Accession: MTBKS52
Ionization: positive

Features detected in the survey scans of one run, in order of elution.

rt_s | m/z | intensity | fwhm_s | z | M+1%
1017 | 625.512 | 3.1e1 | 4 | - | -
1017 | 717.655 | 2.6e1 | 4 | - | -
1017 | 742.696 | 2.3e1 | 3 | - | -
1017 | 301.138 | 2.3e1 | 5 | - | -
1017 | 703.666 | 2.3e1 | 4 | - | -
1017 | 537.884 | 1.9e1 | 5 | - | -
1018 | 562.514 | 6.8e1 | 6 | - | -
1018 | 569.560 | 4.7e1 | 10 | - | -
1018 | 629.559 | 4.4e1 | 4 | - | -
1018 | 718.686 | 4.0e1 | 4 | - | -
1018 | 702.839 | 4.0e1 | 9 | - | -
1018 | 537.494 | 3.1e1 | 4 | - | -
1018 | 683.581 | 3.1e1 | 3 | - | -
1018 | 905.728 | 2.8e1 | 11 | - | -
1018 | 401.922 | 2.3e1 | 6 | - | -
1018 | 709.620 | 2.0e1 | 4 | - | -
1018 | 624.606 | 7.9e1 | 5 | - | -
1018 | 560.498 | 5.4e1 | 5 | - | -
1018 | 631.567 | 5.3e1 | 6 | - | -
1018 | 510.495 | 4.7e1 | 4 | - | -
1018 | 589.530 | 4.7e1 | 5 | - | -
1018 | 700.644 | 4.3e1 | 4 | - | -
1018 | 571.484 | 4.1e1 | 3 | - | -
1018 | 243.932 | 1.7e1 | 5 | - | -
1018 | 313.222 | 1.6e1 | 4 | - | -
1019 | 554.551 | 7.7e1 | 6 | - | -
1019 | 630.581 | 6.5e1 | 5 | - | -
1019 | 617.550 | 5.3e1 | 11 | - | -
1019 | 706.698 | 4.2e1 | 6 | - | -
1019 | 693.672 | 3.8e1 | 3 | - | -
1019 | 469.916 | 3.5e1 | 10 | - | -
1019 | 687.634 | 3.4e1 | 5 | - | -
1019 | 143.064 | 3.1e1 | 10 | - | -
1019 | 653.667 | 3.0e1 | 13 | - | -
1019 | 443.327 | 2.9e1 | 6 | - | -
1019 | 558.485 | 2.7e1 | 5 | - | -
1019 | 548.507 | 5.9e1 | 5 | - | -
1020 | 614.533 | 4.7e1 | 3 | - | -
1020 | 702.201 | 2.5e1 | 4 | - | -
1020 | 605.867 | 1.9e1 | 4 | - | -
1020 | 583.463 | 1.6e1 | 4 | - | -
1020 | 575.399 | 2.4e1 | 7 | - | -
1021 | 211.167 | 4.5e1 | 5 | - | -
1021 | 284.179 | 8.3e1 | 6 | - | -
1021 | 254.242 | 6.1e1 | 5 | - | -
1021 | 282.275 | 4.9e1 | 4 | - | -
1021 | 212.190 | 3.5e1 | 4 | - | -
1021 | 673.614 | 3.4e1 | 3 | - | -
1021 | 683.608 | 2.4e1 | 4 | - | -
1022 | 685.422 | 7.4e1 | 7 | - | -
1022 | 268.257 | 5.5e1 | 5 | - | -
1022 | 392.297 | 5.2e1 | 5 | - | -
1022 | 668.592 | 3.7e1 | 5 | - | -
1022 | 700.656 | 3.6e1 | 2 | - | -
1022 | 680.683 | 5.3e1 | 4 | - | -
1022 | 583.570 | 4.4e1 | 3 | - | -
1022 | 175.145 | 4.1e1 | 4 | - | -
1022 | 907.755 | 1.7e1 | 4 | - | -
1023 | 615.538 | 4.4e1 | 9 | - | -
1023 | 770.819 | 4.3e1 | 4 | - | -
1023 | 531.403 | 3.2e1 | 4 | - | -
1023 | 530.448 | 2.8e1 | 5 | - | -
1023 | 673.871 | 2.1e1 | 3 | - | -
1024 | 644.585 | 8.0e1 | 14 | - | -
1024 | 265.959 | 6.9e1 | 5 | - | -
1024 | 690.672 | 6.3e1 | 7 | - | -
1024 | 521.472 | 3.8e1 | 3 | - | -
1024 | 146.976 | 3.8e1 | 6 | - | -
1024 | 685.620 | 3.4e1 | 4 | - | -
1024 | 414.259 | 2.7e1 | 6 | - | -
1024 | 666.811 | 1.9e1 | 5 | - | -
1024 | 102.085 | 1.5e1 | 5 | - | -
1024 | 633.583 | 7.8e1 | 4 | - | -
1024 | 534.482 | 6.4e1 | 15 | - | -
1024 | 522.490 | 6.1e1 | 3 | - | -
1024 | 659.598 | 5.5e1 | 3 | - | -
1024 | 653.655 | 4.8e1 | 4 | - | -
1024 | 744.710 | 4.1e1 | 6 | - | -
1024 | 905.737 | 3.9e1 | 5 | - | -
1024 | 575.386 | 2.5e1 | 5 | - | -
1024 | 107.966 | 1.7e1 | 4 | - | -
1025 | 579.544 | 7.0e1 | 6 | - | -
1025 | 621.604 | 7.0e1 | 5 | - | -
1025 | 651.621 | 6.3e1 | 3 | - | -
1025 | 591.552 | 6.0e1 | 4 | - | -
1025 | 601.510 | 5.7e1 | 4 | - | -
1025 | 498.485 | 4.4e1 | 4 | - | -
1025 | 598.610 | 3.7e1 | 4 | - | -
1025 | 612.512 | 3.5e1 | 5 | - | -
1025 | 726.660 | 3.3e1 | 5 | - | -
1025 | 605.868 | 3.0e1 | 4 | - | -
1025 | 492.444 | 2.9e1 | 4 | - | -
1025 | 974.770 | 2.9e1 | 6 | - | -
1025 | 468.446 | 2.6e1 | 5 | - | -
1025 | 772.744 | 2.2e1 | 4 | - | -
1025 | 812.755 | 1.6e1 | 4 | - | -
1025 | 635.603 | 7.9e1 | 7 | - | -
1025 | 581.556 | 7.3e1 | 21 | - | -
1025 | 692.683 | 6.8e1 | 6 | - | -
1025 | 637.614 | 6.7e1 | 9 | - | -
